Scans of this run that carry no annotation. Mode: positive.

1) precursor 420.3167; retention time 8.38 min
{"peak_list": [[150.0270, 169], [168.0772, 538], [198.9702, 195], [284.9606, 700], [312.9976, 2079], [325.0348, 2990], [355.0852, 1042], [362.3895, 789], [420.3181, 9999]]}

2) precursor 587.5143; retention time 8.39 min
{"peak_list": [[59.0618, 2734], [587.5137, 9999]]}

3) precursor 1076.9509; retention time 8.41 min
{"peak_list": [[167.0695, 435], [419.3505, 2942], [475.4140, 6069], [529.4617, 2267], [531.4791, 1203], [548.5024, 9999], [1076.9507, 1152]]}

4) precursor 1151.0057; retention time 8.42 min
{"peak_list": [[264.2655, 413], [553.4619, 2800], [554.4673, 2832], [604.6031, 8349], [619.5264, 8705], [620.5326, 9999], [621.5428, 477], [622.5558, 836], [622.6120, 5986], [760.5969, 462], [809.6425, 681], [824.6609, 584], [826.6611, 2262], [827.1641, 4387], [827.6393, 688], [827.6633, 714], [835.6482, 674], [840.1503, 668], [840.1766, 451], [1118.0452, 400]]}

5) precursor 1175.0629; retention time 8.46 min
{"peak_list": [[644.5933, 9999], [645.5434, 4941], [645.6006, 655], [646.5420, 5781], [646.6066, 769], [835.6708, 484], [1175.0608, 4211]]}

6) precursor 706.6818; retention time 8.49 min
{"peak_list": [[59.0623, 1476], [184.0733, 115], [264.2608, 113], [409.3212, 143], [435.3560, 71], [489.4031, 75], [630.6107, 63], [630.6244, 227], [647.5498, 78], [648.6066, 96], [671.5573, 82], [706.6800, 9999]]}

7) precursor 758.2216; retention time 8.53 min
{"peak_list": [[147.0656, 162], [184.0734, 235], [207.0325, 139], [221.0849, 408], [267.0013, 78], [281.0519, 1913], [295.1035, 119], [299.0625, 227], [326.9662, 143], [341.0190, 873], [355.0705, 710], [359.0289, 83], [415.0385, 679], [429.0903, 1088], [503.1084, 1584], [758.2222, 9999]]}

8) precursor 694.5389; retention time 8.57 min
{"peak_list": [[369.3517, 486], [579.5333, 9999], [694.5402, 1836]]}

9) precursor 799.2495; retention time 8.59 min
{"peak_list": [[59.0628, 1006], [113.1373, 52], [149.0236, 166], [167.0297, 60], [184.0733, 886], [261.1442, 53], [391.2819, 323], [392.2895, 457], [788.6660, 138], [799.2462, 9999]]}

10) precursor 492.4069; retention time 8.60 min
{"peak_list": [[102.1283, 9999], [251.0480, 694], [307.1131, 1743], [363.1706, 4458], [419.2238, 1523], [462.2941, 565], [475.2816, 1759], [475.3038, 2578], [492.4024, 2873]]}

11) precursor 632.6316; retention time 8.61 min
{"peak_list": [[263.2551, 209], [265.2764, 210], [266.2870, 1691], [268.2989, 501], [284.3020, 245], [366.3736, 185], [430.3637, 334], [614.6176, 4133], [632.6324, 9999]]}

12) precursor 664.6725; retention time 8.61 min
{"peak_list": [[59.0619, 1655], [88.1122, 249], [277.2183, 809], [278.2853, 515], [279.2896, 590], [295.2405, 227], [370.3602, 595], [377.2550, 171], [496.2626, 738], [552.3328, 311], [608.4057, 218], [629.5500, 886], [646.6149, 730], [646.6430, 2807], [647.4508, 337], [647.5482, 730], [647.5711, 225], [647.6695, 674], [647.6896, 225], [662.4872, 341], [664.6718, 9999]]}

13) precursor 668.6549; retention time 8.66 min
{"peak_list": [[264.2662, 477], [265.2639, 369], [282.2698, 217], [282.2812, 279], [300.2918, 472], [318.2922, 196], [339.2832, 617], [369.3383, 537], [632.6284, 712], [633.5524, 424], [633.5810, 1444], [650.6408, 4296], [668.6510, 9999]]}

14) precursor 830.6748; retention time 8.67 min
{"peak_list": [[184.0737, 1224], [185.0786, 233], [640.5924, 506], [647.5011, 339], [654.6275, 341], [764.5790, 451], [764.6144, 506], [771.5005, 231], [772.5893, 315], [778.5924, 706], [778.6251, 242], [813.6635, 665], [822.6863, 344], [823.6633, 3745], [824.6693, 497], [826.6678, 239], [827.6642, 220], [830.6823, 9999]]}

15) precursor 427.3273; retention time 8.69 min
{"peak_list": [[69.0715, 169], [162.9463, 1218], [184.0729, 184], [185.1223, 277], [222.0232, 505], [240.0320, 315], [264.2615, 330], [339.0409, 125], [418.3212, 3100], [427.3308, 9999]]}

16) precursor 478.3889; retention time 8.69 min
{"peak_list": [[88.1124, 9999], [418.8248, 1016], [427.3300, 1368], [427.8297, 4902], [478.3864, 4841]]}

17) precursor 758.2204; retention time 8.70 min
{"peak_list": [[147.0655, 90], [184.0719, 905], [207.0345, 89], [221.0840, 306], [266.9978, 109], [281.0503, 1402], [295.0928, 59], [299.0634, 171], [326.9665, 146], [341.0185, 692], [355.0693, 554], [359.0239, 66], [415.0222, 166], [415.0404, 339], [429.0864, 1016], [503.1051, 1254], [741.1895, 97], [758.2197, 9999]]}

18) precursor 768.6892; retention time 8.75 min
{"peak_list": [[88.1129, 1474], [89.1161, 184], [132.1403, 94], [184.0719, 1578], [282.2773, 91], [341.2987, 226], [467.3834, 215], [495.3963, 1078], [579.5345, 844], [627.5519, 204], [709.5183, 151], [768.6791, 9999]]}

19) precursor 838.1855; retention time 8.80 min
{"peak_list": [[654.6150, 6649], [655.6161, 2414], [778.6046, 9999], [779.6104, 5117], [838.1779, 1793]]}

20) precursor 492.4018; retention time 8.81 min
{"peak_list": [[60.0851, 445], [102.1284, 9999], [251.0436, 404], [307.1157, 1118], [363.1605, 782], [363.1754, 729], [419.2269, 2174], [475.2870, 2722], [475.3069, 1252], [492.4059, 3337]]}

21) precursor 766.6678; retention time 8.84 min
{"peak_list": [[59.0621, 860], [88.1131, 9999], [102.1264, 1737], [117.1012, 1881], [129.1008, 545], [175.0966, 476], [184.0719, 6537], [264.2836, 585], [299.1816, 830], [467.3752, 1037], [577.5167, 1153], [581.5428, 2601], [707.4830, 1594], [707.5034, 1594], [749.5071, 2298]]}

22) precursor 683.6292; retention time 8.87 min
{"peak_list": [[59.0615, 1350], [266.2640, 949], [382.3050, 1297], [383.2901, 544], [383.3151, 6380], [384.3189, 8797], [385.3436, 1909], [386.3509, 2583], [409.3315, 6559], [410.3342, 8217], [411.3473, 653], [412.3527, 2168], [437.3651, 1163], [438.3644, 2170], [465.3932, 573], [466.3936, 1296], [493.4278, 955], [494.4244, 1236], [496.4434, 732], [521.4572, 1227], [522.4600, 1473], [550.4922, 3350], [577.5075, 850], [577.5261, 1488], [578.5226, 9999], [623.3084, 725], [648.6028, 773], [665.6510, 2446]]}

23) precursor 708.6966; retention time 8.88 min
{"peak_list": [[59.0624, 2025], [264.2674, 134], [409.3333, 358], [411.3456, 832], [435.3464, 353], [437.3583, 105], [463.3766, 231], [491.4062, 360], [519.4404, 349], [521.4492, 87], [547.4706, 229], [575.5026, 355], [603.5338, 114], [632.6348, 465], [650.6411, 154], [706.4348, 82], [708.6937, 9999]]}

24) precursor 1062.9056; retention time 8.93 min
{"peak_list": [[413.2660, 1285], [672.6240, 9999], [1062.9003, 5190]]}

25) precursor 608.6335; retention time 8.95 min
{"peak_list": [[268.2977, 4030], [286.3139, 1012], [340.3554, 984], [340.3638, 238], [452.7809, 274], [590.5868, 939], [590.6292, 5356], [591.3397, 470], [608.6361, 9999]]}

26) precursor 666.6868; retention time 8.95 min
{"peak_list": [[59.0621, 2407], [59.0764, 602], [88.1136, 709], [155.0738, 976], [264.2668, 1486], [278.2780, 1493], [279.2889, 3927], [280.2879, 1749], [296.3047, 674], [311.2950, 1152], [311.3114, 691], [368.3923, 752], [369.3553, 3854], [433.2063, 543], [605.2664, 1285], [630.6381, 3442], [631.5400, 5248], [631.6354, 656], [648.6405, 9999], [648.6642, 4442], [649.2874, 1330], [649.3050, 5253], [649.5457, 666], [656.6059, 4349]]}

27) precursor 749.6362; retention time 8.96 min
{"peak_list": [[59.0626, 977], [59.0847, 57], [184.0710, 138], [185.0720, 126], [264.2687, 299], [432.3572, 173], [433.3473, 270], [493.3783, 165], [614.6158, 322], [632.6317, 1423], [650.6252, 236], [650.6540, 189], [689.5948, 146], [749.6277, 9999]]}

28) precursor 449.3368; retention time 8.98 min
{"peak_list": [[59.0625, 9999], [449.3376, 6406]]}

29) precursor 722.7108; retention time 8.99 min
{"peak_list": [[59.0622, 1374], [88.1129, 371], [89.1146, 68], [135.1169, 65], [266.2892, 91], [319.2289, 66], [337.2387, 116], [369.3532, 1086], [370.3544, 129], [371.3604, 72], [425.3663, 100], [463.3759, 88], [491.4106, 91], [505.4408, 134], [607.5579, 73], [617.6567, 74], [628.6418, 93], [635.6306, 56], [635.6515, 94], [646.6325, 76], [646.6531, 252], [687.5933, 78], [704.6982, 59], [705.4758, 158], [705.5088, 134], [705.5771, 148], [720.3798, 150], [722.7103, 9999]]}

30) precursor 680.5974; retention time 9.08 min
{"peak_list": [[367.3343, 1411], [369.3513, 9999], [495.2667, 439], [551.3243, 575], [607.3913, 709], [645.5554, 3061], [663.4503, 1870], [680.6031, 1086]]}

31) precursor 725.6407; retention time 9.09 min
{"peak_list": [[59.0621, 2176], [335.1249, 112], [357.1998, 188], [413.2538, 124], [542.4694, 285], [542.5039, 124], [725.6338, 9999]]}

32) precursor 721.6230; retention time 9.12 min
{"peak_list": [[59.0632, 928], [88.1121, 570], [184.0771, 174], [287.2794, 55], [314.1518, 172], [365.3092, 369], [365.3225, 91], [369.3615, 124], [580.5074, 59], [580.5361, 293], [634.6684, 306], [686.6110, 212], [704.5745, 129], [704.6101, 86], [719.3099, 130], [721.6169, 9999]]}

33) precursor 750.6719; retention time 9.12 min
{"peak_list": [[59.0628, 849], [88.1129, 4897], [343.1605, 2046], [365.3139, 633], [369.3398, 707], [432.3373, 612], [451.3827, 782], [709.3766, 9999], [732.6212, 797], [750.6784, 5088]]}

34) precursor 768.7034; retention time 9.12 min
{"peak_list": [[88.1135, 537], [102.1280, 2105], [103.0885, 242], [184.0726, 3388], [467.3721, 515], [495.3985, 424], [579.5298, 1262], [621.5880, 238], [627.5264, 955], [686.5499, 874], [686.6437, 1436], [709.5377, 635], [768.6962, 9999]]}

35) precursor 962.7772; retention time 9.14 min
{"peak_list": [[309.2216, 471], [599.4997, 858], [601.5159, 4925], [623.4983, 1006], [625.5026, 765], [625.5261, 980], [627.5162, 544], [645.4788, 451], [647.5037, 853], [904.7138, 1028], [927.7433, 9999], [945.7379, 412]]}

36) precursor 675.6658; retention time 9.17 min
{"peak_list": [[360.3520, 2320], [640.6265, 9999], [675.6630, 1011]]}

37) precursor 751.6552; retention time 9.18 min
{"peak_list": [[59.0619, 1655], [88.1128, 722], [163.0743, 78], [551.4897, 144], [646.6261, 117], [646.6498, 245], [710.3886, 1203], [751.6543, 9999]]}

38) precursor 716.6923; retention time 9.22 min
{"peak_list": [[59.0627, 4301], [716.6888, 9999]]}

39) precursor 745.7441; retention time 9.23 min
{"peak_list": [[88.1126, 9140], [745.7409, 9999]]}

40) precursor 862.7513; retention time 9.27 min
{"peak_list": [[541.4257, 117], [547.4625, 266], [549.4864, 1699], [551.4998, 355], [563.4667, 1882], [565.4786, 1931], [571.4747, 146], [575.5024, 1583], [577.5201, 407], [589.4793, 2910], [591.4946, 1081], [603.5361, 197], [617.5124, 879], [827.7044, 580], [845.7172, 1166], [862.7421, 9999]]}

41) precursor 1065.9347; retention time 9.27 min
{"peak_list": [[149.0230, 1434], [279.1592, 677], [360.3561, 557], [391.2843, 9999], [408.3112, 421], [640.6276, 6728], [675.6584, 2988], [1065.9399, 2269]]}

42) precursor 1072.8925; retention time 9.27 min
{"peak_list": [[279.2334, 564], [367.3358, 5600], [369.3508, 9999], [391.2825, 1898], [413.2665, 752], [414.2688, 835], [415.2652, 488], [647.5748, 5029], [681.6172, 1194], [682.6182, 2654], [1072.8940, 5317]]}

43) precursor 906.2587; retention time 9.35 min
{"peak_list": [[207.0329, 115], [221.0845, 399], [266.9997, 96], [281.0519, 524], [295.1039, 157], [341.0191, 596], [355.0702, 1618], [415.0377, 170], [429.0894, 2308], [503.1085, 231], [651.1459, 99], [889.2316, 195], [906.2565, 9999]]}

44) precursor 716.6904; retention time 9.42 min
{"peak_list": [[59.0625, 2903], [497.4527, 201], [499.4522, 141], [716.6902, 9999]]}

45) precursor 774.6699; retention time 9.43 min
{"peak_list": [[88.1131, 9614], [184.0727, 9999], [262.2553, 903], [264.2650, 2618], [477.3818, 541], [477.3984, 1488], [492.4759, 1924], [500.3781, 1108], [503.4239, 1111], [518.4999, 1128], [520.4944, 565], [550.4919, 1743], [551.4849, 873], [573.4636, 1483], [756.5610, 1022], [756.6842, 1022], [756.7299, 4259], [757.6659, 1364], [757.7047, 1364]]}

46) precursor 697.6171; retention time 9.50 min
{"peak_list": [[59.0625, 1152], [123.1136, 77], [175.1459, 69], [215.1785, 76], [243.2106, 122], [248.2457, 55], [294.2159, 119], [312.2221, 92], [368.3358, 100], [369.3458, 729], [369.3665, 100], [370.3580, 1083], [382.3494, 102], [384.3603, 102], [398.3606, 69], [399.3711, 104], [514.4702, 118], [582.5263, 251], [582.5538, 209], [662.6150, 514], [697.6221, 9999]]}

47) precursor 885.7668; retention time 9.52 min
{"peak_list": [[88.1133, 845], [573.4868, 4853], [574.4922, 9999], [575.5026, 4840], [576.5070, 9493], [600.5046, 734], [601.5214, 448], [602.5226, 1355], [626.5251, 825], [784.5828, 1169], [850.7039, 527], [868.7092, 5452]]}

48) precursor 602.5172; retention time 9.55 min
{"peak_list": [[88.1124, 4904], [212.1134, 1556], [212.1227, 467], [602.5186, 9999]]}

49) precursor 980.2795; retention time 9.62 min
{"peak_list": [[147.0652, 72], [207.0322, 115], [221.0845, 473], [266.9993, 74], [281.0511, 1086], [295.1027, 231], [299.0616, 135], [341.0195, 490], [355.0711, 1235], [369.1225, 150], [415.0381, 334], [429.0893, 1758], [503.1086, 1523], [963.2495, 292], [963.7260, 416], [980.2738, 9999]]}

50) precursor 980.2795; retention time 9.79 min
{"peak_list": [[147.0661, 60], [207.0298, 82], [221.0837, 324], [225.0407, 54], [267.0004, 55], [281.0498, 709], [291.2289, 60], [295.1044, 138], [299.0580, 108], [341.0170, 374], [355.0688, 853], [369.1182, 72], [415.0319, 202], [429.0870, 1231], [489.0549, 81], [503.1032, 1187], [963.2330, 97], [963.7192, 594], [977.1412, 61], [980.2726, 9999]]}

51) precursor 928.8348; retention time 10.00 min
{"peak_list": [[88.1126, 143], [102.1283, 3408], [911.7275, 492], [928.8268, 9999]]}

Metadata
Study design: Lipidomics of retinal exudates in Coats disease, comparing subretinal fluid and cyst/blood-derived material with plasma from patients and a control. Pooled plasma, lipid standards and experiment pools serve as quality and reference samples.
Method: positive mode
Run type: pooled QC
Data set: Metabolomics Workbench ST000669 - GNPS - Characterization of Retinal Exudates in Coats Disease - lipid profile
Repository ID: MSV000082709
